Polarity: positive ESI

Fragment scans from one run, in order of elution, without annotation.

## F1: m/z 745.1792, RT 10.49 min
|peak|m/z|RA|
|---:|---:|---:|
|1|745.178|100|
|2|554.377|17|
|3|674.308|15|
|4|743.474|14|
|5|291.955|13|
|6|628.856|13|
|7|123.041|13|
|8|687.447|13|
|9|742.519|13|
|10|703.477|12|
|11|743.514|12|
|12|561.363|11|
|13|174.796|11|
|14|507.021|11|
|15|667.594|11|
|16|727.469|11|
|17|741.402|11|
|18|604.226|10|

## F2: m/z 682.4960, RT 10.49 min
|peak|m/z|RA|
|---:|---:|---:|
|1|682.495|100|
|2|381.198|15|
|3|679.450|14|
|4|679.318|13|
|5|680.852|11|
|6|679.375|11|
|7|678.802|10|
|8|680.122|10|
|9|381.006|9|
|10|485.279|8|
|11|512.997|8|
|12|680.686|8|
|13|266.144|8|
|14|492.231|8|
|15|496.338|7|
|16|157.102|7|
|17|197.074|7|
|18|401.192|7|

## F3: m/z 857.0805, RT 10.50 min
|peak|m/z|RA|
|---:|---:|---:|
|1|857.083|100|
|2|854.094|12|
|3|854.601|7|
|4|855.543|6|
|5|853.536|5|
|6|574.989|4|
|7|855.349|4|
|8|854.836|4|
|9|853.085|4|
|10|854.543|4|
|11|269.122|4|
|12|753.043|4|
|13|311.290|4|
|14|753.233|3|
|15|771.532|3|
|16|782.141|3|
|17|836.413|3|
|18|313.279|3|

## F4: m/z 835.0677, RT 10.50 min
|peak|m/z|RA|
|---:|---:|---:|
|1|835.067|100|
|2|438.796|13|
|3|831.565|12|
|4|311.293|12|
|5|832.930|12|
|6|833.527|11|
|7|831.209|10|
|8|832.114|10|
|9|298.959|10|
|10|328.265|9|
|11|832.551|9|
|12|233.094|9|
|13|441.295|9|
|14|532.371|9|
|15|832.598|9|
|16|283.255|8|
|17|699.485|8|
|18|327.142|8|

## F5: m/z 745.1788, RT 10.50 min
|peak|m/z|RA|
|---:|---:|---:|
|1|745.177|100|
|2|743.522|20|
|3|742.515|16|
|4|740.862|13|
|5|742.030|13|
|6|741.545|12|
|7|306.209|11|
|8|496.841|11|
|9|215.148|11|
|10|742.854|11|
|11|185.119|10|
|12|327.327|10|
|13|370.040|10|
|14|223.089|9|
|15|625.931|9|
|16|389.253|9|
|17|652.553|9|
|18|693.945|9|

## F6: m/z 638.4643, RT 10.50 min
|peak|m/z|RA|
|---:|---:|---:|
|1|638.466|100|
|2|636.461|14|
|3|169.058|10|
|4|262.024|10|
|5|349.192|10|
|6|636.392|10|
|7|278.178|9|
|8|567.041|9|
|9|160.983|7|
|10|374.046|7|
|11|377.175|7|
|12|533.013|7|
|13|283.118|7|
|14|534.039|7|
|15|339.043|7|
|16|615.312|7|
|17|635.503|7|
|18|82.943|6|

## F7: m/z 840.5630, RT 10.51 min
|peak|m/z|RA|
|---:|---:|---:|
|1|797.040|100|
|2|836.573|86|
|3|837.065|62|
|4|820.900|56|
|5|552.075|49|
|6|805.547|47|
|7|797.550|46|
|8|811.616|43|
|9|624.371|39|
|10|641.430|39|
|11|527.114|38|
|12|634.248|37|
|13|113.057|36|
|14|138.063|36|
|15|797.898|36|
|16|745.174|35|
|17|811.511|35|
|18|214.985|33|
